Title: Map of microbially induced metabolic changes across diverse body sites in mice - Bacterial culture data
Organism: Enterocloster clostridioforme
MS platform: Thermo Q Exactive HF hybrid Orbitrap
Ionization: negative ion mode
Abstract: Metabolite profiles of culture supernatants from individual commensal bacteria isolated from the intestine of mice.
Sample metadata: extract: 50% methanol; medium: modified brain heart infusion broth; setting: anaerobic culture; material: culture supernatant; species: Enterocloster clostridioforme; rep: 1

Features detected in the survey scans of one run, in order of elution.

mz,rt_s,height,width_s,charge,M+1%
394.194,376,2.3e4,23,1,24
256.919,376,1.8e4,39,-,-
260.919,376,9.0e3,8,-,-
324.906,377,2.3e4,27,-,-
112.960,377,2.0e4,10,-,-
112.995,377,1.7e4,4,-,-
146.908,377,1.7e4,9,-,-
243.061,377,1.3e4,5,-,-
234.831,377,1.2e4,10,-,-
151.996,378,3.2e4,32,-,-
358.179,378,1.7e4,21,-,-
165.902,378,1.2e4,11,-,-
446.114,378,9.6e3,6,-,-
303.944,378,8.7e3,6,-,-
116.928,378,5.5e4,56,-,-
194.891,378,1.5e4,18,-,-
179.879,378,1.4e4,29,-,-
425.202,378,1.4e4,4,-,-
362.134,378,1.2e4,3,-,-
330.898,378,1.2e4,24,-,-
112.963,379,6.0e4,4,-,-
314.134,379,3.4e4,4,-,-
112.975,379,2.5e4,4,-,-
179.883,379,2.0e4,33,-,-
423.944,379,1.4e4,6,-,-
180.875,379,7.6e4,66,1,11
112.995,379,2.7e4,5,-,-
152.977,379,1.5e4,27,-,-
316.165,379,1.4e4,3,-,-
112.993,380,3.0e4,8,-,-
344.217,380,1.3e4,4,-,-
435.892,380,1.2e4,13,-,-
148.906,380,9.5e3,10,-,-
333.936,380,8.8e3,24,-,-
292.985,381,4.0e4,24,-,-
249.032,381,2.4e4,6,-,-
181.017,381,1.7e4,6,-,-
317.051,381,1.5e4,13,-,-
420.072,381,3.3e4,13,-,-
360.972,381,2.6e4,23,-,-
355.011,381,2.5e4,3,-,-
235.119,381,2.4e4,6,-,-
470.898,381,2.1e4,14,-,-
398.885,381,1.6e4,15,-,-
462.181,381,1.4e4,13,-,-
556.046,382,2.1e4,14,-,-
491.931,382,1.6e4,7,-,-
732.856,382,1.6e4,9,-,-
624.034,382,1.4e4,11,-,-
251.802,382,1.2e4,16,-,-
630.883,382,9.2e3,3,-,-
402.905,383,5.3e4,23,-,-
546.837,383,4.3e4,25,-,-
666.837,383,3.4e4,12,1,17
698.863,383,2.0e4,7,2,47
100.933,383,1.8e4,10,-,-
594.840,383,1.7e4,11,-,-
234.100,383,1.5e4,5,-,-
621.846,383,1.4e4,23,-,-
332.999,383,1.3e4,6,-,-
529.135,383,1.1e4,3,-,-
409.309,383,1.1e4,5,-,-
112.695,383,1.0e4,16,-,-
662.827,383,1.0e4,11,-,-
265.949,383,9.9e3,24,-,-
630.875,383,9.4e3,5,-,-
108.006,383,9.0e3,14,-,-
530.863,383,8.3e4,21,-,-
422.936,383,3.9e4,6,-,-
392.894,383,3.6e4,23,-,-
355.957,383,3.1e4,19,-,-
113.989,383,3.1e4,23,-,-
287.970,383,2.9e4,25,-,-
428.959,383,2.2e4,18,-,-
706.850,383,1.7e4,12,-,-
219.983,383,1.4e4,28,-,-
690.828,383,1.3e4,13,-,-
496.947,383,1.2e4,15,-,-
532.863,383,1.1e4,6,-,-
327.902,383,9.6e3,20,-,-
512.876,383,9.0e3,4,-,-
559.918,383,8.8e3,16,-,-
488.059,384,3.5e4,24,-,-
625.244,384,2.8e4,6,1,38
159.868,384,2.5e4,3,-,-
578.866,384,2.4e4,8,-,-
331.001,384,2.2e4,7,-,-
664.869,384,2.1e4,6,-,-
423.944,384,2.1e4,9,-,-
424.935,384,1.8e4,5,-,-
564.934,384,1.2e4,4,-,-
693.231,384,1.2e4,6,-,-
734.825,384,1.2e4,9,-,-
178.050,384,1.1e4,9,-,-
113.276,384,9.2e3,18,-,-
714.837,384,8.8e3,3,-,-
557.257,384,7.3e4,6,1,30
688.830,384,6.8e4,21,-,-
598.850,384,5.9e4,16,-,-
369.176,384,4.4e4,5,1,12
